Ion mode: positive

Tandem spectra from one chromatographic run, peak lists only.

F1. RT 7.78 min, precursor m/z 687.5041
```text
{89.058, 24}
{133.084, 55}
{157.105, 29}
{175.139, 25}
{176.136, 30}
{186.127, 33}
{215.139, 47}
{244.165, 38}
{309.281, 76}
{311.295, 74}
{312.296, 54}
{683.932, 112}
{684.087, 34}
{684.429, 79}
{684.937, 25}
{685.438, 78}
{685.766, 24}
{687.500, 999}
```

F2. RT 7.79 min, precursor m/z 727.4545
```text
{133.085, 122}
{189.112, 71}
{215.127, 150}
{216.133, 87}
{255.162, 51}
{307.247, 43}
{311.295, 296}
{312.299, 97}
{504.368, 47}
{537.410, 45}
{645.493, 48}
{723.454, 54}
{723.954, 68}
{724.458, 109}
{724.946, 64}
{724.977, 71}
{725.482, 157}
{727.456, 999}
```

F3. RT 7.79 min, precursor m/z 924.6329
```text
{227.200, 82}
{228.206, 12}
{309.279, 14}
{312.297, 14}
{639.360, 14}
{920.617, 17}
{920.667, 22}
{921.605, 39}
{922.009, 19}
{922.552, 12}
{922.609, 13}
{923.053, 11}
{924.631, 999}
```

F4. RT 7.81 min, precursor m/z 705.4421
```text
{133.085, 88}
{134.093, 34}
{187.130, 37}
{189.109, 35}
{215.129, 182}
{303.178, 28}
{309.279, 121}
{310.293, 37}
{311.295, 265}
{312.298, 101}
{701.453, 59}
{701.934, 68}
{702.436, 111}
{702.528, 53}
{702.959, 59}
{703.438, 252}
{703.501, 221}
{705.439, 999}
```

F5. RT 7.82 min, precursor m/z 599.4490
```text
{137.109, 14}
{146.092, 14}
{150.133, 14}
{256.271, 13}
{261.144, 14}
{309.276, 23}
{311.293, 14}
{375.199, 15}
{551.296, 13}
{590.375, 15}
{596.374, 21}
{596.422, 13}
{596.449, 19}
{596.518, 18}
{597.383, 273}
{597.714, 215}
{597.859, 30}
{599.449, 999}
```

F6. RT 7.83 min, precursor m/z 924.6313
```text
{89.062, 14}
{133.086, 11}
{227.200, 95}
{228.204, 28}
{283.261, 16}
{311.297, 31}
{312.291, 15}
{639.364, 15}
{920.592, 30}
{920.680, 21}
{921.597, 50}
{921.982, 11}
{922.040, 11}
{922.626, 16}
{923.090, 30}
{924.631, 999}
```

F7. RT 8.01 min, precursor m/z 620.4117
```text
{245.937, 158}
{246.922, 112}
{247.931, 112}
{267.942, 118}
{269.938, 108}
{289.943, 166}
{331.952, 173}
{349.969, 102}
{393.968, 126}
{413.977, 149}
{455.987, 193}
{475.995, 141}
{477.990, 217}
{540.007, 370}
{558.017, 176}
{617.449, 238}
{618.440, 130}
{620.413, 999}
```

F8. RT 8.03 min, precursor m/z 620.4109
```text
{245.937, 146}
{246.921, 89}
{267.940, 95}
{269.937, 117}
{287.947, 92}
{289.943, 103}
{331.953, 165}
{351.959, 100}
{393.968, 90}
{413.976, 123}
{455.986, 127}
{475.993, 149}
{477.988, 95}
{540.003, 418}
{558.016, 185}
{617.449, 99}
{618.433, 101}
{620.412, 999}
```

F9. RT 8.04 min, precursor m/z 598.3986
```text
{85.105, 13}
{89.058, 22}
{133.079, 22}
{177.110, 42}
{265.171, 15}
{298.165, 16}
{309.221, 15}
{313.273, 16}
{565.397, 14}
{587.403, 27}
{595.423, 13}
{595.456, 15}
{595.895, 17}
{595.918, 20}
{596.369, 22}
{596.415, 36}
{596.895, 19}
{598.398, 999}
```

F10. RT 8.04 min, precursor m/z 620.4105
```text
{243.940, 109}
{245.938, 176}
{246.921, 119}
{267.942, 165}
{269.935, 116}
{287.945, 125}
{289.941, 135}
{331.952, 132}
{351.960, 134}
{393.967, 208}
{413.975, 159}
{455.991, 129}
{475.995, 189}
{477.989, 197}
{540.006, 613}
{541.011, 122}
{558.015, 252}
{620.411, 999}
```

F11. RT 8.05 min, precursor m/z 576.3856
```text
{85.103, 12}
{89.060, 27}
{124.083, 11}
{133.084, 42}
{177.110, 27}
{293.236, 18}
{314.245, 21}
{565.909, 12}
{566.396, 17}
{572.415, 11}
{573.363, 19}
{573.422, 51}
{573.871, 11}
{573.914, 43}
{574.367, 35}
{574.413, 30}
{574.875, 18}
{576.384, 999}
```

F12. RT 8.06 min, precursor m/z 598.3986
```text
{85.103, 16}
{89.060, 40}
{117.096, 16}
{133.084, 40}
{144.077, 17}
{223.086, 15}
{254.148, 23}
{339.320, 17}
{427.358, 14}
{461.253, 17}
{580.453, 22}
{582.367, 15}
{595.364, 22}
{595.447, 27}
{595.928, 29}
{596.415, 50}
{596.723, 16}
{598.399, 999}
```

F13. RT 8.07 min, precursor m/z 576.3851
```text
{89.060, 21}
{133.084, 32}
{155.099, 15}
{177.109, 23}
{178.116, 10}
{188.107, 21}
{210.116, 18}
{337.313, 18}
{339.326, 14}
{448.268, 10}
{565.372, 28}
{565.894, 26}
{573.409, 36}
{573.906, 27}
{574.313, 11}
{574.375, 19}
{574.420, 37}
{576.385, 999}
```

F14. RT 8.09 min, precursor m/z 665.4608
```text
{101.060, 40}
{117.089, 34}
{133.094, 27}
{184.070, 38}
{409.213, 120}
{410.221, 34}
{455.368, 30}
{477.362, 36}
{478.357, 26}
{505.353, 35}
{661.919, 87}
{662.418, 41}
{662.927, 57}
{662.982, 26}
{663.450, 136}
{663.531, 26}
{663.912, 31}
{665.460, 999}
```

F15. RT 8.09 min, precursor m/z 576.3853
```text
{85.101, 21}
{89.060, 39}
{133.083, 17}
{137.061, 23}
{147.112, 24}
{166.091, 22}
{173.101, 19}
{177.126, 23}
{285.284, 21}
{312.298, 17}
{317.174, 16}
{325.279, 17}
{439.260, 33}
{568.565, 21}
{573.384, 52}
{573.426, 41}
{574.409, 28}
{576.385, 999}
```

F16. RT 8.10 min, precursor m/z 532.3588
```text
{114.128, 13}
{133.086, 46}
{147.120, 12}
{166.087, 20}
{188.096, 14}
{199.121, 15}
{227.127, 14}
{245.140, 15}
{336.762, 14}
{341.311, 22}
{343.321, 17}
{365.100, 13}
{395.223, 19}
{521.368, 50}
{529.396, 24}
{530.361, 30}
{530.814, 12}
{532.357, 999}
```

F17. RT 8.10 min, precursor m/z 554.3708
```text
{89.060, 31}
{125.130, 18}
{133.083, 30}
{145.050, 12}
{177.109, 13}
{223.083, 12}
{243.151, 17}
{415.267, 15}
{417.238, 16}
{418.244, 18}
{470.380, 15}
{551.367, 23}
{551.397, 38}
{551.860, 18}
{551.906, 24}
{552.342, 22}
{552.393, 58}
{554.371, 999}
```

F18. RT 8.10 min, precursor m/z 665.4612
```text
{89.058, 39}
{133.079, 45}
{184.074, 62}
{189.113, 39}
{211.096, 38}
{227.198, 58}
{283.263, 37}
{299.298, 60}
{309.276, 34}
{311.292, 36}
{312.298, 40}
{387.233, 60}
{477.360, 52}
{661.920, 77}
{662.427, 163}
{663.430, 118}
{663.481, 186}
{665.460, 999}
```

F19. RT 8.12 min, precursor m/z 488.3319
```text
{85.102, 17}
{89.061, 48}
{102.069, 15}
{115.078, 11}
{133.086, 55}
{177.105, 17}
{178.113, 13}
{190.122, 12}
{210.119, 35}
{221.137, 14}
{235.131, 12}
{307.176, 15}
{337.319, 14}
{351.196, 14}
{409.372, 13}
{477.345, 17}
{485.384, 14}
{488.333, 999}
```

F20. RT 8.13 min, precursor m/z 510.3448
```text
{80.056, 15}
{89.059, 21}
{124.079, 16}
{133.084, 42}
{177.116, 21}
{199.128, 15}
{209.117, 21}
{255.137, 15}
{276.169, 24}
{305.158, 16}
{339.295, 20}
{351.198, 43}
{384.251, 16}
{467.356, 25}
{499.352, 15}
{499.854, 18}
{508.274, 25}
{510.345, 999}
```

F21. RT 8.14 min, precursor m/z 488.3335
```text
{80.952, 30}
{89.056, 29}
{102.064, 31}
{133.083, 68}
{155.099, 34}
{155.169, 29}
{183.120, 34}
{188.096, 29}
{232.129, 39}
{233.116, 83}
{235.132, 41}
{288.133, 42}
{427.346, 47}
{467.527, 37}
{471.346, 29}
{485.393, 105}
{486.377, 29}
{488.331, 999}
```

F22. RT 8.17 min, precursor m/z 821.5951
```text
{117.090, 10}
{151.043, 10}
{184.075, 24}
{215.127, 13}
{295.222, 12}
{310.274, 12}
{311.298, 12}
{312.301, 11}
{673.405, 10}
{817.522, 33}
{817.610, 12}
{818.031, 12}
{818.522, 35}
{818.566, 29}
{819.006, 13}
{819.521, 67}
{820.021, 34}
{821.596, 999}
```

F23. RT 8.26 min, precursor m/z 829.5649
```text
{87.040, 29}
{227.127, 39}
{309.278, 54}
{513.329, 28}
{587.387, 33}
{751.516, 37}
{757.766, 41}
{779.576, 34}
{817.521, 31}
{825.561, 73}
{825.873, 38}
{826.022, 37}
{826.538, 170}
{827.019, 59}
{827.446, 38}
{827.537, 169}
{828.015, 79}
{829.567, 999}
```

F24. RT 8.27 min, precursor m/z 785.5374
```text
{133.085, 37}
{173.131, 43}
{283.265, 44}
{309.279, 116}
{323.254, 36}
{521.408, 34}
{705.459, 36}
{781.503, 89}
{781.556, 61}
{781.980, 46}
{782.494, 88}
{782.520, 91}
{782.592, 44}
{782.981, 37}
{783.500, 99}
{783.871, 65}
{783.990, 40}
{785.541, 999}
```

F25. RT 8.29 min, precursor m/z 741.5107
```text
{99.082, 19}
{133.084, 22}
{183.134, 28}
{309.282, 81}
{311.298, 30}
{458.255, 23}
{465.262, 25}
{553.403, 19}
{737.962, 19}
{738.131, 20}
{738.464, 64}
{738.573, 25}
{738.979, 48}
{739.472, 55}
{739.522, 69}
{739.963, 34}
{739.999, 43}
{741.513, 999}
```

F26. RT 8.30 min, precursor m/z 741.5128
```text
{175.134, 36}
{199.140, 24}
{215.129, 56}
{265.253, 36}
{309.269, 30}
{311.295, 37}
{361.234, 31}
{417.276, 26}
{511.395, 31}
{602.375, 24}
{654.413, 36}
{737.967, 48}
{738.472, 38}
{738.973, 58}
{739.473, 119}
{739.526, 71}
{739.971, 58}
{741.515, 999}
```

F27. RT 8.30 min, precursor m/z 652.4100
```text
{125.109, 34}
{227.199, 233}
{228.194, 35}
{279.181, 31}
{290.184, 35}
{294.196, 41}
{309.280, 57}
{311.296, 51}
{330.231, 30}
{483.361, 41}
{573.381, 30}
{633.470, 31}
{649.450, 94}
{649.513, 42}
{649.903, 51}
{650.410, 64}
{650.440, 65}
{652.409, 999}
```

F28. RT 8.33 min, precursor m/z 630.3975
```text
{133.085, 31}
{215.129, 35}
{227.201, 170}
{228.209, 41}
{231.064, 32}
{233.178, 41}
{239.153, 29}
{283.270, 49}
{305.172, 35}
{428.375, 32}
{455.379, 35}
{619.401, 30}
{619.930, 32}
{626.918, 32}
{627.432, 119}
{628.433, 82}
{628.500, 36}
{630.398, 999}
```

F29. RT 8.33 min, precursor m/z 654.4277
```text
{157.087, 40}
{161.056, 41}
{217.055, 49}
{227.201, 214}
{323.095, 46}
{329.222, 52}
{355.298, 57}
{381.223, 41}
{399.232, 65}
{400.243, 51}
{650.735, 47}
{651.413, 42}
{651.469, 135}
{651.934, 130}
{652.155, 46}
{652.408, 999}
{652.912, 568}
{654.425, 983}
```

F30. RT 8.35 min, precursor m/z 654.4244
```text
{89.057, 37}
{184.070, 50}
{185.164, 45}
{189.111, 44}
{227.198, 162}
{228.202, 45}
{269.130, 37}
{311.293, 42}
{367.117, 37}
{389.244, 37}
{399.235, 41}
{637.463, 47}
{651.439, 211}
{651.486, 116}
{651.945, 136}
{652.410, 794}
{652.911, 380}
{654.426, 999}
```

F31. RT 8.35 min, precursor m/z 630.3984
```text
{165.088, 30}
{227.200, 249}
{228.204, 65}
{235.110, 46}
{295.299, 30}
{309.280, 68}
{324.163, 31}
{337.204, 33}
{385.270, 29}
{471.354, 33}
{527.159, 32}
{602.417, 30}
{627.392, 89}
{627.431, 110}
{627.470, 116}
{627.911, 72}
{628.429, 119}
{630.395, 999}
```

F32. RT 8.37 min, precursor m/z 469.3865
```text
{109.101, 18}
{214.251, 13}
{239.156, 15}
{283.268, 13}
{297.241, 9}
{345.242, 18}
{359.801, 14}
{365.171, 13}
{403.337, 13}
{421.329, 9}
{429.372, 9}
{466.537, 56}
{469.388, 999}
```

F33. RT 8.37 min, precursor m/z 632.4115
```text
{89.075, 28}
{108.088, 29}
{143.087, 27}
{185.096, 28}
{195.804, 35}
{227.201, 248}
{228.205, 62}
{275.076, 26}
{312.294, 26}
{347.207, 29}
{493.299, 27}
{629.463, 37}
{629.496, 44}
{629.933, 70}
{630.391, 449}
{630.486, 93}
{630.902, 171}
{632.410, 999}
```

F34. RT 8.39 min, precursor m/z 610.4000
```text
{109.104, 27}
{133.083, 23}
{227.199, 146}
{228.203, 46}
{271.205, 24}
{311.294, 29}
{329.234, 41}
{377.213, 23}
{435.223, 23}
{509.293, 22}
{555.407, 34}
{607.401, 47}
{607.468, 30}
{607.922, 48}
{608.299, 34}
{608.381, 589}
{608.882, 409}
{610.397, 999}
```

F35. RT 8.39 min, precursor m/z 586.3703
```text
{139.111, 27}
{227.198, 206}
{228.206, 98}
{291.189, 31}
{305.197, 25}
{333.165, 33}
{419.221, 24}
{454.249, 24}
{499.358, 27}
{507.277, 35}
{558.015, 29}
{582.861, 45}
{583.403, 69}
{583.455, 57}
{583.875, 35}
{583.925, 35}
{584.870, 30}
{586.369, 999}
```

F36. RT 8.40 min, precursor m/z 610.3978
```text
{89.060, 11}
{227.199, 134}
{237.171, 10}
{248.160, 9}
{285.195, 9}
{309.262, 9}
{323.709, 9}
{329.225, 15}
{329.262, 9}
{425.373, 15}
{606.889, 15}
{607.334, 10}
{607.426, 15}
{607.471, 14}
{607.913, 62}
{608.382, 361}
{608.883, 262}
{610.398, 999}
```

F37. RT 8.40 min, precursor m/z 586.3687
```text
{113.129, 30}
{144.077, 31}
{177.116, 61}
{217.073, 34}
{224.974, 30}
{227.198, 218}
{228.218, 39}
{241.192, 37}
{283.257, 34}
{413.973, 44}
{489.307, 33}
{517.097, 34}
{583.402, 42}
{583.456, 58}
{583.878, 61}
{584.390, 50}
{584.462, 38}
{586.372, 999}
```

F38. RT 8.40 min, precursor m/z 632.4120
```text
{95.077, 25}
{107.083, 23}
{125.000, 23}
{161.133, 38}
{187.101, 30}
{227.202, 101}
{243.118, 23}
{307.697, 25}
{391.332, 23}
{469.854, 26}
{617.361, 23}
{625.027, 24}
{629.416, 116}
{629.492, 51}
{629.924, 58}
{630.402, 75}
{630.905, 79}
{632.412, 999}
```

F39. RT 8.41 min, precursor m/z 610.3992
```text
{97.103, 14}
{227.199, 101}
{228.203, 45}
{239.160, 14}
{283.270, 19}
{324.177, 19}
{329.227, 25}
{411.354, 21}
{423.361, 24}
{561.099, 16}
{601.479, 14}
{607.372, 24}
{607.417, 37}
{607.494, 19}
{607.918, 41}
{608.386, 289}
{608.887, 113}
{610.398, 999}
```

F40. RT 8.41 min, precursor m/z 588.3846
```text
{159.112, 21}
{177.175, 20}
{227.199, 220}
{228.200, 39}
{311.279, 31}
{333.162, 21}
{411.362, 29}
{550.476, 25}
{558.010, 25}
{584.899, 23}
{585.084, 24}
{585.466, 27}
{585.900, 30}
{585.941, 25}
{586.370, 593}
{586.446, 28}
{586.870, 224}
{588.388, 999}
```

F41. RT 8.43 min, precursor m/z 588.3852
```text
{115.112, 15}
{137.103, 10}
{160.119, 9}
{183.175, 11}
{227.201, 73}
{228.206, 16}
{239.162, 9}
{301.199, 14}
{556.049, 12}
{566.073, 10}
{570.463, 9}
{585.395, 22}
{585.912, 33}
{586.052, 24}
{586.372, 287}
{586.479, 13}
{586.870, 134}
{588.386, 999}
```

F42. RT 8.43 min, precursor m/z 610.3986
```text
{80.023, 28}
{121.083, 32}
{133.101, 28}
{199.093, 34}
{227.199, 175}
{228.203, 47}
{286.232, 33}
{390.930, 29}
{411.364, 31}
{423.355, 53}
{441.278, 30}
{445.800, 30}
{607.417, 41}
{607.450, 60}
{607.881, 42}
{608.384, 151}
{608.466, 48}
{610.400, 999}
```

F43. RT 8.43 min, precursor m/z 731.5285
```text
{89.060, 22}
{134.119, 18}
{171.118, 17}
{248.166, 19}
{250.160, 17}
{264.182, 23}
{267.174, 18}
{283.266, 34}
{309.283, 24}
{340.335, 27}
{670.444, 27}
{688.195, 17}
{728.423, 23}
{728.506, 19}
{729.465, 52}
{729.516, 179}
{729.980, 32}
{731.527, 999}
```

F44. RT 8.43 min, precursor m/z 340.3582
```text
{85.062, 18}
{88.077, 26}
{100.073, 13}
{114.077, 18}
{130.121, 38}
{139.124, 18}
{151.148, 24}
{237.218, 12}
{243.051, 15}
{270.316, 18}
{295.223, 14}
{303.313, 35}
{324.221, 16}
{338.218, 15}
{338.342, 58}
{338.377, 12}
{338.756, 15}
{340.359, 999}
```

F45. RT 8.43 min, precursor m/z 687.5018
```text
{169.127, 18}
{223.063, 30}
{240.095, 19}
{275.270, 17}
{311.292, 25}
{357.223, 19}
{371.099, 64}
{375.191, 26}
{403.247, 23}
{445.126, 17}
{467.369, 17}
{656.433, 17}
{684.474, 35}
{684.752, 22}
{685.410, 36}
{685.488, 223}
{685.955, 19}
{687.502, 999}
```

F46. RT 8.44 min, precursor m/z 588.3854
```text
{91.059, 8}
{107.086, 9}
{109.103, 10}
{183.172, 13}
{219.094, 12}
{227.202, 100}
{228.149, 8}
{228.203, 14}
{285.951, 8}
{386.734, 8}
{489.278, 8}
{585.406, 21}
{585.906, 27}
{586.059, 17}
{586.369, 136}
{586.455, 17}
{586.876, 73}
{588.386, 999}
```

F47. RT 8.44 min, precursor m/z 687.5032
```text
{133.088, 26}
{134.103, 17}
{225.062, 24}
{229.013, 18}
{299.072, 16}
{305.174, 15}
{309.277, 30}
{355.065, 38}
{359.030, 18}
{360.027, 20}
{429.093, 21}
{643.833, 17}
{683.479, 16}
{684.435, 22}
{684.530, 20}
{684.981, 41}
{685.491, 140}
{687.503, 999}
```

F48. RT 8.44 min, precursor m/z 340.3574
```text
{88.075, 60}
{99.079, 12}
{109.072, 15}
{128.060, 23}
{167.148, 23}
{238.244, 17}
{239.002, 16}
{240.235, 24}
{277.214, 15}
{299.988, 16}
{311.129, 19}
{321.309, 16}
{338.345, 36}
{338.394, 19}
{340.359, 999}
```

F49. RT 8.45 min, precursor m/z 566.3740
```text
{139.070, 31}
{151.106, 25}
{156.096, 27}
{163.149, 24}
{184.122, 27}
{227.199, 215}
{228.207, 39}
{282.274, 54}
{283.263, 27}
{301.197, 24}
{395.367, 24}
{460.230, 27}
{502.594, 24}
{530.349, 29}
{563.412, 69}
{564.354, 264}
{564.859, 185}
{566.371, 999}
```

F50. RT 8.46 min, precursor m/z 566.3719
```text
{138.136, 9}
{227.201, 93}
{228.203, 15}
{251.051, 9}
{279.173, 10}
{295.231, 10}
{301.187, 11}
{308.230, 9}
{310.319, 9}
{323.225, 10}
{365.178, 10}
{378.923, 13}
{563.382, 11}
{563.435, 14}
{563.896, 9}
{564.359, 225}
{564.862, 69}
{566.370, 999}
```

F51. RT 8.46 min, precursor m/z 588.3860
```text
{89.059, 18}
{136.070, 19}
{177.114, 22}
{227.197, 109}
{228.197, 17}
{243.212, 16}
{311.307, 21}
{349.192, 16}
{351.964, 16}
{427.361, 28}
{558.031, 31}
{585.392, 30}
{585.463, 27}
{585.810, 20}
{585.908, 32}
{586.364, 60}
{586.876, 37}
{588.384, 999}
```

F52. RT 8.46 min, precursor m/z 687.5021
```text
{117.088, 25}
{172.139, 21}
{284.264, 23}
{309.276, 27}
{311.291, 31}
{371.209, 22}
{403.252, 27}
{656.955, 22}
{683.934, 23}
{684.473, 31}
{684.981, 39}
{685.102, 31}
{685.388, 40}
{685.446, 57}
{685.490, 123}
{685.650, 26}
{685.943, 57}
{687.504, 999}
```

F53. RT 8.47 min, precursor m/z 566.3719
```text
{81.068, 7}
{133.085, 8}
{145.062, 7}
{195.104, 10}
{227.202, 55}
{228.206, 13}
{323.271, 7}
{435.375, 7}
{468.275, 7}
{513.317, 8}
{513.867, 9}
{562.294, 7}
{563.351, 16}
{563.390, 7}
{563.894, 17}
{564.360, 69}
{564.857, 51}
{566.371, 999}
```

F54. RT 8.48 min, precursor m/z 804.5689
```text
{87.043, 218}
{115.074, 243}
{117.093, 387}
{175.133, 443}
{186.126, 314}
{215.146, 363}
{233.174, 181}
{309.277, 194}
{331.223, 188}
{418.289, 178}
{679.481, 169}
{800.516, 221}
{801.549, 999}
{801.831, 178}
{801.974, 215}
{802.485, 237}
{802.550, 227}
{804.575, 310}
```

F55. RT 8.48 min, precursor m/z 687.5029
```text
{131.090, 26}
{137.109, 37}
{145.086, 21}
{267.115, 51}
{273.194, 19}
{283.260, 65}
{311.301, 28}
{319.224, 21}
{331.206, 22}
{337.233, 20}
{403.262, 20}
{468.286, 21}
{617.890, 19}
{684.445, 24}
{684.950, 24}
{685.439, 58}
{685.495, 151}
{687.503, 999}
```

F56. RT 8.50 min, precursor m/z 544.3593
```text
{80.058, 14}
{215.146, 14}
{216.088, 13}
{217.117, 17}
{221.136, 25}
{227.200, 43}
{269.139, 13}
{301.708, 17}
{302.711, 14}
{305.867, 17}
{384.295, 13}
{429.258, 12}
{481.269, 14}
{525.857, 13}
{541.364, 16}
{542.344, 102}
{542.855, 57}
{544.361, 999}
```

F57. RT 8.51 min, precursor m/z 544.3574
```text
{99.078, 17}
{117.095, 16}
{133.089, 15}
{215.144, 18}
{227.200, 71}
{291.203, 14}
{328.314, 16}
{396.380, 15}
{451.224, 14}
{452.292, 14}
{541.361, 28}
{541.400, 27}
{541.475, 14}
{541.850, 19}
{542.344, 86}
{542.394, 34}
{542.853, 62}
{544.358, 999}
```

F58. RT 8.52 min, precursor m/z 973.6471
```text
{137.133, 28}
{215.132, 30}
{227.214, 25}
{229.144, 36}
{273.201, 30}
{891.616, 32}
{918.240, 36}
{969.155, 26}
{969.594, 40}
{969.674, 65}
{970.161, 36}
{970.536, 30}
{970.599, 47}
{970.638, 35}
{970.914, 25}
{971.611, 46}
{971.673, 86}
{973.641, 999}
```

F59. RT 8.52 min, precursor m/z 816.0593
```text
{99.081, 39}
{175.146, 64}
{184.083, 36}
{186.121, 46}
{199.131, 46}
{227.134, 41}
{283.261, 55}
{291.277, 41}
{812.028, 134}
{812.211, 38}
{812.539, 270}
{813.039, 159}
{813.087, 99}
{813.541, 122}
{813.574, 109}
{814.047, 40}
{814.544, 299}
{816.062, 999}
```

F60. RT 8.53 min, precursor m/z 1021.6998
```text
{177.111, 10}
{227.200, 37}
{228.201, 17}
{303.040, 7}
{375.259, 8}
{413.051, 10}
{628.275, 8}
{817.506, 9}
{821.520, 11}
{907.954, 8}
{999.454, 9}
{1017.670, 187}
{1018.567, 9}
{1018.673, 82}
{1018.958, 10}
{1019.154, 12}
{1019.672, 47}
{1021.700, 999}
```

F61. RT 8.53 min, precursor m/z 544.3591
```text
{82.033, 57}
{117.086, 58}
{183.097, 38}
{185.111, 53}
{203.907, 42}
{333.163, 58}
{339.329, 42}
{374.251, 40}
{380.252, 40}
{389.256, 40}
{419.302, 47}
{479.333, 52}
{486.327, 40}
{525.432, 47}
{541.369, 47}
{542.349, 103}
{542.832, 40}
{544.359, 999}
```

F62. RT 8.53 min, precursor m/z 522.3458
```text
{89.055, 79}
{109.102, 127}
{127.072, 79}
{148.112, 120}
{182.112, 89}
{184.888, 86}
{208.133, 82}
{208.218, 92}
{227.192, 127}
{264.078, 72}
{267.081, 103}
{271.149, 82}
{364.354, 79}
{368.738, 75}
{475.429, 72}
{519.262, 130}
{520.362, 127}
{522.339, 999}
```

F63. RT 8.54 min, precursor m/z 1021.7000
```text
{227.199, 25}
{509.361, 9}
{821.517, 15}
{927.989, 9}
{938.614, 9}
{940.568, 11}
{978.728, 9}
{1016.663, 8}
{1017.666, 99}
{1017.745, 40}
{1018.016, 9}
{1018.673, 57}
{1018.802, 9}
{1019.101, 9}
{1019.691, 29}
{1019.747, 11}
{1019.972, 9}
{1021.701, 999}
```

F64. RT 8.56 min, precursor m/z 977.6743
```text
{227.199, 29}
{271.221, 6}
{309.280, 15}
{319.239, 7}
{325.311, 6}
{664.416, 8}
{777.497, 8}
{777.558, 9}
{891.071, 9}
{919.886, 7}
{920.239, 7}
{927.586, 8}
{953.954, 6}
{973.639, 134}
{974.648, 101}
{975.595, 14}
{975.651, 43}
{977.676, 999}
```

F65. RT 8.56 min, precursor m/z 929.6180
```text
{158.968, 33}
{277.145, 33}
{515.334, 38}
{537.511, 35}
{683.130, 35}
{845.065, 51}
{845.563, 45}
{846.543, 33}
{847.565, 62}
{892.846, 45}
{901.067, 43}
{925.671, 44}
{925.983, 39}
{926.609, 38}
{926.688, 47}
{927.609, 64}
{927.666, 130}
{929.615, 999}
```

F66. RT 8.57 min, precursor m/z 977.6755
```text
{227.201, 46}
{228.201, 7}
{489.321, 7}
{777.492, 8}
{778.503, 9}
{815.530, 9}
{973.637, 74}
{973.723, 30}
{974.517, 6}
{974.641, 74}
{974.731, 12}
{975.121, 8}
{975.579, 8}
{975.646, 47}
{975.728, 7}
{975.820, 6}
{976.154, 10}
{977.674, 999}
```

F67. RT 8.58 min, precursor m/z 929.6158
```text
{97.067, 34}
{177.107, 36}
{193.063, 38}
{199.132, 33}
{227.202, 91}
{228.216, 36}
{311.291, 43}
{843.520, 35}
{844.557, 38}
{844.598, 58}
{846.544, 54}
{925.595, 51}
{925.654, 89}
{926.650, 41}
{927.606, 83}
{927.668, 209}
{928.087, 56}
{929.616, 999}
```

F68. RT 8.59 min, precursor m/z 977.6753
```text
{95.087, 9}
{215.125, 10}
{227.202, 46}
{228.202, 20}
{307.259, 9}
{667.408, 10}
{777.492, 17}
{895.554, 9}
{898.078, 13}
{973.499, 9}
{973.649, 40}
{973.712, 34}
{974.263, 17}
{974.644, 29}
{975.580, 13}
{975.654, 19}
{976.114, 14}
{977.676, 999}
```

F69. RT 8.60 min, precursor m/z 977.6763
```text
{227.200, 43}
{228.201, 22}
{277.178, 13}
{378.227, 12}
{475.332, 14}
{622.900, 13}
{921.600, 13}
{972.775, 13}
{973.563, 22}
{973.634, 43}
{973.694, 19}
{974.126, 13}
{974.640, 29}
{974.712, 18}
{974.763, 14}
{975.684, 29}
{976.137, 17}
{977.676, 999}
```

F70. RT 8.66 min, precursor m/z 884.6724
```text
{133.090, 171}
{227.201, 999}
{228.203, 276}
{309.280, 154}
{774.060, 140}
{801.518, 164}
{802.514, 192}
{803.022, 150}
{803.520, 140}
{880.587, 238}
{880.934, 213}
{881.097, 297}
{881.612, 412}
{882.119, 168}
{882.489, 171}
{882.567, 489}
{882.648, 168}
{884.668, 877}
```

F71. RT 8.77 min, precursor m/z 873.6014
```text
{133.088, 53}
{307.236, 51}
{309.279, 150}
{311.299, 109}
{460.821, 45}
{489.314, 53}
{789.001, 49}
{804.022, 55}
{816.525, 50}
{853.590, 54}
{869.577, 358}
{870.075, 247}
{870.576, 203}
{870.917, 55}
{871.081, 104}
{871.624, 252}
{872.077, 69}
{873.601, 999}
```

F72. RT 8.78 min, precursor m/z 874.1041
```text
{283.260, 49}
{311.297, 48}
{372.963, 45}
{491.302, 46}
{562.375, 44}
{670.504, 54}
{789.022, 45}
{789.517, 48}
{870.068, 96}
{870.574, 200}
{871.128, 77}
{871.472, 64}
{871.516, 55}
{871.585, 51}
{871.614, 81}
{872.095, 117}
{872.586, 119}
{874.103, 999}
```

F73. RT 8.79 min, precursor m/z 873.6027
```text
{88.056, 28}
{186.129, 37}
{190.906, 33}
{309.274, 57}
{315.268, 29}
{324.264, 44}
{503.313, 31}
{545.325, 28}
{816.177, 31}
{869.558, 123}
{870.065, 91}
{870.579, 62}
{871.077, 67}
{871.117, 71}
{871.601, 88}
{871.652, 70}
{872.064, 29}
{873.601, 999}
```

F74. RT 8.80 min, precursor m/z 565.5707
```text
{117.054, 63}
{117.092, 54}
{166.126, 54}
{191.060, 57}
{249.040, 47}
{281.297, 192}
{282.278, 854}
{283.284, 152}
{284.285, 93}
{286.179, 45}
{295.155, 48}
{299.301, 192}
{309.324, 184}
{310.309, 965}
{311.310, 208}
{327.334, 184}
{497.336, 75}
{565.571, 999}
```
